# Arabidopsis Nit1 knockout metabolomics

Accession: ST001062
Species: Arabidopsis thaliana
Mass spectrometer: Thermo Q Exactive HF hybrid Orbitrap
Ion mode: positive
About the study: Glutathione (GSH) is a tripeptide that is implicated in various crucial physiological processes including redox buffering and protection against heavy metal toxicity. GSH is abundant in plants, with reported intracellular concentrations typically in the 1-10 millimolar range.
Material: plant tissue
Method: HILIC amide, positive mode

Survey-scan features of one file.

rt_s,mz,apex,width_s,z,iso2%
4,61.040,1.6e6,5,-,-
5,146.064,6.1e6,14,-,-
5,116.071,8.8e5,6,-,-
5,118.065,1.7e6,1,-,-
7,163.133,2.2e6,5,-,-
7,61.040,1.6e6,3,-,-
8,84.045,9.2e5,4,-,-
8,118.065,1.8e6,4,-,-
10,163.133,2.3e6,9,-,-
10,61.040,1.7e6,7,-,-
11,116.071,8.2e5,4,-,-
14,88.076,3.9e6,6,-,-
14,144.982,3.0e6,9,-,-
14,92.037,1.1e6,5,-,-
16,84.045,8.4e5,3,-,-
17,118.065,1.6e6,2,-,-
18,88.076,3.9e6,3,-,-
19,163.133,2.0e6,3,-,-
20,118.066,1.6e6,3,-,-
20,144.982,3.0e6,8,-,-
20,84.045,8.9e5,5,-,-
21,88.076,3.9e6,3,-,-
21,163.133,2.4e6,30,-,-
21,61.040,1.9e6,10,-,-
21,106.050,8.3e5,2,1,-
21,158.027,4.1e6,4,-,-
21,118.065,1.8e6,3,-,-
24,84.045,8.9e5,3,-,-
26,118.065,1.8e6,4,-,-
26,88.076,3.8e6,5,-,-
26,92.037,1.4e6,1,-,-
27,146.064,5.4e6,17,-,-
27,144.982,2.9e6,6,-,-
28,84.045,8.9e5,6,-,-
29,118.065,1.7e6,2,-,-
29,88.076,4.0e6,5,-,-
29,61.040,1.6e6,10,-,-
34,88.076,3.8e6,3,-,-
35,84.045,8.5e5,6,-,-
35,118.065,1.8e6,8,-,-
36,92.037,1.2e6,5,-,-
37,146.064,6.0e6,13,-,-
38,130.050,2.3e6,5,-,-
39,118.065,1.8e6,2,-,-
40,88.076,4.1e6,7,-,-
41,144.982,3.1e6,9,1,-
41,61.040,1.7e6,7,-,-
41,118.065,1.6e6,2,-,-
41,92.037,1.4e6,7,-,-
42,118.065,1.7e6,3,-,-
43,61.040,1.8e6,5,1,-
43,84.045,9.0e5,5,-,-
46,88.076,3.8e6,2,-,-
46,118.065,1.8e6,4,-,-
46,232.120,1.1e6,74,-,-
47,92.037,1.3e6,2,-,-
48,88.076,4.1e6,3,-,-
48,61.040,1.5e6,3,1,-
49,92.037,8.6e5,2,-,-
50,88.076,3.9e6,2,-,-
50,163.133,2.2e6,4,-,-
51,118.065,1.7e6,6,-,-
52,610.185,1.4e6,2,-,-
52,647.460,1.2e6,2,1,-
52,611.186,9.5e5,2,1,27
52,680.481,7.2e6,2,1,11
52,708.513,1.0e6,2,1,12
53,518.370,1.5e6,2,1,-
53,608.526,1.3e6,2,1,-
53,610.541,8.9e5,2,1,-
53,88.076,3.4e6,2,-,-
53,376.306,1.1e6,2,1,-
54,149.024,7.6e6,2,1,-
54,364.270,4.1e6,2,1,-
54,205.086,2.4e6,2,-,-
54,347.243,1.7e6,2,1,-
54,317.115,1.3e6,2,-,-
54,229.180,2.5e6,2,1,-
54,231.159,1.3e6,2,-,-
54,269.248,1.2e6,2,-,-
54,246.207,1.1e6,2,-,-
55,227.201,2.8e6,2,1,-
55,399.251,1.8e6,2,1,-
55,607.292,1.4e6,2,1,-
55,244.228,8.9e5,2,-,-
55,267.172,1.3e6,2,-,-
55,237.185,1.1e6,2,1,-
56,160.076,4.8e6,2,1,-
56,568.429,1.1e6,2,1,-
56,253.180,9.9e5,2,-,-
56,236.113,3.2e6,2,-,-
56,871.575,2.5e6,2,1,18
56,230.176,1.6e6,2,1,-
56,195.138,1.3e6,2,-,-
56,277.129,1.2e6,2,-,-
56,213.149,9.1e5,2,-,-
56,159.065,8.4e5,2,-,-
57,187.127,6.0e6,2,-,-
57,338.342,6.0e6,2,1,-
57,235.148,1.3e6,2,-,-
57,181.123,1.1e6,3,-,-
57,158.154,6.0e6,2,1,-
57,247.227,5.5e6,2,1,-
57,228.196,5.3e6,2,1,-
57,244.191,3.7e6,2,1,-
57,264.254,3.5e6,2,1,-
57,237.070,3.3e6,2,-,-
57,95.049,2.6e6,2,-,-
57,211.133,2.3e6,3,1,-
57,153.091,1.8e6,3,1,-
57,208.170,1.6e6,2,-,-
57,228.160,1.4e6,2,1,-
57,209.154,1.4e6,4,1,-
57,424.283,1.0e6,2,-,-
57,227.128,9.5e5,2,-,-
58,144.982,3.2e6,19,-,-
58,223.054,2.5e6,2,-,-
58,188.129,2.4e6,6,1,-
58,202.144,2.3e6,2,1,-
58,192.139,1.9e6,2,1,-
58,118.065,1.9e6,15,-,-
58,167.107,1.6e6,3,1,-
58,176.071,1.6e6,2,-,-
58,146.981,1.4e6,33,-,-
58,185.118,1.3e6,2,1,-
58,130.065,2.3e6,2,1,-
58,239.128,1.2e6,2,1,-
58,172.170,1.0e6,2,-,-
58,216.160,9.9e5,3,-,-
59,217.107,4.0e6,2,1,-
59,205.098,3.0e6,2,1,-
59,169.086,2.3e6,2,1,-
59,234.134,1.8e6,2,-,-
59,332.280,1.6e6,2,1,-
59,177.149,1.2e6,2,-,-
59,179.064,1.1e6,2,-,-
59,183.078,9.3e5,3,-,-
59,186.113,8.8e5,3,-,-
59,179.085,1.0e6,2,-,-
60,146.064,4.6e6,2,-,-
60,422.375,1.2e6,2,-,-
60,181.134,1.2e6,2,-,-
60,225.149,9.6e5,4,-,-
60,73.065,3.1e6,1,1,-
60,228.087,9.7e5,2,-,-
61,131.107,6.6e6,2,1,-
61,116.053,2.0e6,2,-,-
61,201.066,1.4e6,2,1,-
61,258.134,1.3e6,2,-,-
61,291.080,1.3e6,2,-,-
61,197.118,1.0e6,3,-,-
61,169.123,9.8e5,3,-,-
61,256.228,8.9e5,2,-,-
61,227.977,8.5e5,2,-,-
61,164.107,8.3e5,2,-,-
61,225.978,1.9e6,2,-,-
61,248.114,1.5e6,2,-,-
61,117.091,1.1e6,2,-,-
61,109.101,1.0e6,2,-,-
61,172.097,9.6e5,2,-,-
61,600.418,9.4e5,3,1,-
61,189.149,8.3e5,2,-,-
61,180.160,5.1e6,2,1,-
61,184.134,4.9e6,3,1,-
61,107.070,2.3e6,3,-,-
61,266.152,1.5e6,2,-,-
62,272.055,3.9e6,2,1,12
62,279.156,3.7e6,2,1,11
62,170.100,2.5e6,2,-,-
62,256.080,1.9e6,2,1,-
62,250.178,1.1e6,2,-,-
62,432.239,9.5e5,3,-,-
62,211.170,8.6e5,3,-,-
63,214.180,4.1e6,2,1,-
63,239.128,3.9e6,2,1,-
63,453.174,2.3e6,2,-,-
63,160.076,2.3e6,2,-,-
63,256.155,2.3e6,2,-,-
63,115.076,2.1e6,3,-,-
63,166.144,6.0e6,2,1,-
63,191.128,3.9e6,2,1,-
63,259.108,3.2e6,2,1,-
63,208.155,3.0e6,2,-,-
63,265.141,1.7e6,2,-,-
63,89.060,1.6e6,4,-,-
63,156.084,1.4e6,2,-,-
63,439.158,1.1e6,2,-,-
63,258.039,9.1e5,2,-,-
64,183.102,5.4e6,2,1,-
64,200.165,3.8e6,2,1,-
64,218.139,3.1e6,2,1,-
64,166.123,2.3e6,2,1,-
64,243.996,2.2e6,2,-,-
64,176.071,1.2e6,2,-,-
64,216.142,1.1e6,2,-,-
64,307.188,8.7e5,2,-,-
64,323.953,8.6e5,2,-,-
64,142.123,1.7e6,2,-,-
64,235.137,1.1e6,2,-,-
64,193.144,1.0e6,2,-,-
65,240.082,4.4e6,3,1,-
65,224.108,3.6e6,3,-,-
65,247.184,3.2e6,2,-,-
65,138.128,2.7e6,2,-,-
65,172.097,1.7e6,2,-,-
65,327.265,1.4e6,2,-,-
65,92.037,1.1e6,4,-,-
65,251.186,4.4e6,2,1,-
65,186.149,2.0e6,2,-,-
65,114.092,1.4e6,3,-,-
65,193.051,2.9e6,2,-,-
65,237.109,2.0e6,1,-,-
65,133.068,2.0e6,2,-,-
65,230.007,1.4e6,2,-,-
66,169.134,3.6e6,2,-,-
66,135.102,2.1e6,3,-,-
66,214.033,1.1e6,2,-,-
66,118.069,4.6e6,2,-,-
66,124.112,1.8e6,2,-,-
66,205.098,1.6e6,2,-,-
66,178.692,1.5e6,2,-,-
66,177.383,1.5e6,2,-,-
66,111.092,9.2e5,6,-,-
67,200.018,4.7e6,2,-,-
67,109.101,4.3e6,1,-,-
67,215.992,4.2e6,2,-,-
67,98.060,3.6e6,2,-,-
67,182.027,2.8e6,2,-,-
67,115.037,2.4e6,2,-,-
67,226.067,2.1e6,2,-,-
67,195.062,1.7e6,2,-,-
67,175.191,1.2e6,2,-,-
67,180.950,1.2e6,2,-,-
67,115.034,1.1e6,2,-,-
67,89.042,1.0e6,2,-,-
67,63.998,9.5e5,3,-,-
67,607.292,3.5e6,2,1,-
67,223.094,3.5e6,3,-,-
67,194.116,3.1e6,2,-,-
67,130.065,2.4e6,2,-,-
67,160.076,1.2e6,3,-,-
67,173.117,9.7e5,3,-,-
67,117.102,9.1e5,2,-,-
67,109.101,6.9e6,2,1,-
67,155.107,6.0e6,3,1,-
67,210.089,1.8e6,3,-,-
67,105.037,1.5e6,3,-,-
67,272.186,1.2e6,1,-,-
68,118.032,3.4e6,2,-,-
68,258.011,2.3e6,2,-,-
68,226.144,1.7e6,2,-,-
68,111.117,8.8e5,2,-,-
68,180.069,4.6e6,2,-,-
68,144.048,3.1e6,3,-,-
69,131.053,3.8e6,2,-,-
69,103.058,1.3e6,2,-,-
69,141.091,9.2e5,3,-,-
69,158.118,5.0e6,2,1,-
69,116.071,2.5e6,1,1,75
69,95.086,1.9e6,3,-,-
69,61.040,9.0e5,6,-,-
70,175.133,5.3e6,2,1,-
70,238.202,3.7e6,2,1,-
70,103.076,3.2e6,2,-,-
70,89.060,2.6e6,2,-,-
70,184.134,2.5e6,2,-,-
70,122.089,1.9e6,2,-,-
70,128.107,1.5e6,3,-,-
70,204.123,1.1e6,2,-,-
70,216.196,1.6e6,2,-,-
71,88.076,4.0e6,2,-,-
71,97.076,1.7e6,2,-,-
71,146.980,1.1e6,8,-,-
71,177.095,9.9e5,3,-,-
71,205.137,5.4e6,2,-,-
71,198.035,5.1e6,2,-,-
71,96.081,3.3e6,1,-,-
71,182.061,2.0e6,2,-,-
71,177.106,1.8e6,2,-,-
71,165.113,1.1e6,2,-,-
71,124.040,9.1e5,2,-,-
71,161.079,3.9e6,2,1,57
71,126.092,3.5e6,2,-,-
71,144.982,2.7e6,8,-,-
71,115.058,2.0e6,2,-,-
71,130.086,1.7e6,2,-,-
71,161.076,1.4e6,2,-,-
71,154.123,1.3e6,2,-,-
71,143.053,1.3e6,2,-,-
71,186.113,1.2e6,2,-,-
71,112.076,1.0e6,2,-,-
71,199.144,1.0e6,3,-,-
71,216.138,8.7e5,2,-,-
72,179.074,5.1e6,2,-,-
72,416.066,3.1e6,2,-,-
72,418.082,2.5e6,2,-,-
72,147.047,1.9e6,2,-,-
72,123.117,1.3e6,2,-,-
72,158.027,4.3e6,10,-,-
72,218.121,9.1e5,2,-,-
73,191.122,5.1e6,4,-,-
73,341.081,1.1e6,2,-,-
73,221.092,4.3e6,2,-,-
73,82.065,2.7e6,3,-,-
73,65.006,2.1e6,3,-,-
73,85.011,2.1e6,3,-,-
73,117.037,1.6e6,3,-,-
73,146.550,1.1e6,3,-,-
73,145.580,1.1e6,2,-,-
73,447.347,1.1e6,2,-,-
73,62.990,9.3e5,3,-,-
74,147.061,6.2e6,3,-,-
74,63.998,3.1e6,2,-,-
74,81.034,2.0e6,3,-,-
74,75.026,1.9e6,2,-,-
74,245.132,2.0e6,2,-,-
74,149.074,6.3e6,3,-,-
75,210.062,2.0e6,2,-,-
75,186.113,2.5e6,2,-,-
76,152.128,5.1e6,2,1,-
76,135.102,5.0e6,2,-,-
76,175.087,2.9e6,2,-,-
76,160.076,2.3e6,2,-,-
76,117.091,2.2e6,2,-,-
76,277.104,1.5e6,3,-,-
76,157.084,1.2e6,2,-,-
76,130.065,1.2e6,3,-,-
76,615.958,9.2e5,2,-,-
76,792.563,5.9e6,2,1,21
76,102.128,3.9e6,10,-,-
76,613.484,1.2e6,1,1,-
76,196.046,8.5e5,2,-,-
77,400.125,1.0e6,2,-,-
77,102.055,1.9e6,4,-,-
77,116.071,1.2e6,7,-,-
78,585.452,3.4e6,2,1,10
78,785.461,2.1e6,2,1,22
78,103.087,1.1e6,2,-,-
78,769.487,1.1e6,2,1,-
78,92.037,1.1e6,5,-,-
78,74.060,1.3e6,2,-,-
78,187.144,1.3e6,4,-,-
78,173.081,8.2e5,3,-,-
78,236.114,2.3e6,2,1,-
78,208.046,1.8e6,2,-,-
78,172.097,1.6e6,2,1,8
78,138.066,1.3e6,2,-,-
78,266.071,1.3e6,2,-,-
78,104.071,1.1e6,3,-,-
79,130.050,1.9e6,20,-,-
79,246.170,1.2e6,2,-,-
79,230.175,2.8e6,2,-,-
79,212.165,2.0e6,3,1,-
79,142.086,1.6e6,3,1,-
79,241.980,9.2e5,2,-,-
80,174.149,4.5e6,2,-,-
80,202.144,2.8e6,3,1,-
80,102.055,2.7e6,4,-,-
80,421.054,1.9e6,2,-,-
80,156.139,1.1e6,2,-,-
80,248.078,8.9e5,2,-,-
80,182.118,2.4e6,2,-,-
80,222.110,1.0e6,1,-,-
81,264.030,4.1e6,2,-,-
81,282.029,3.4e6,2,-,-
81,381.166,2.1e6,2,-,-
81,366.077,1.4e6,1,-,-
81,193.126,5.5e6,1,-,-
81,198.149,2.7e6,2,-,-
81,135.048,2.2e6,3,-,-
81,186.113,2.1e6,2,-,-
81,114.055,1.5e6,2,-,-
81,204.015,1.0e6,1,-,-
82,203.110,7.0e6,1,-,-
82,237.087,4.3e6,2,1,-
82,130.065,2.2e6,1,-,-
82,184.134,2.1e6,2,-,-
82,253.998,2.0e6,2,-,-
82,279.120,1.8e6,1,-,-
82,204.106,1.4e6,2,-,-
82,165.113,1.1e6,2,-,-
82,143.107,1.0e6,1,-,-
82,243.087,9.9e5,2,-,-
82,209.081,8.9e5,2,-,-
82,171.102,8.2e5,2,-,-
82,96.045,6.9e6,2,-,-
82,124.112,6.8e6,2,-,-
82,125.096,5.0e6,2,-,-
82,153.091,4.7e6,2,-,-
82,180.069,4.2e6,1,-,-
82,207.105,4.2e6,1,-,-
82,152.107,3.8e6,2,-,-
82,224.024,3.7e6,2,-,-
82,107.086,3.1e6,2,-,-
82,189.095,2.5e6,1,-,-
82,226.084,2.4e6,2,-,-
82,118.065,2.2e6,8,-,-
82,135.081,1.6e6,2,-,-
82,340.195,1.6e6,2,-,-
82,236.024,1.5e6,2,-,-
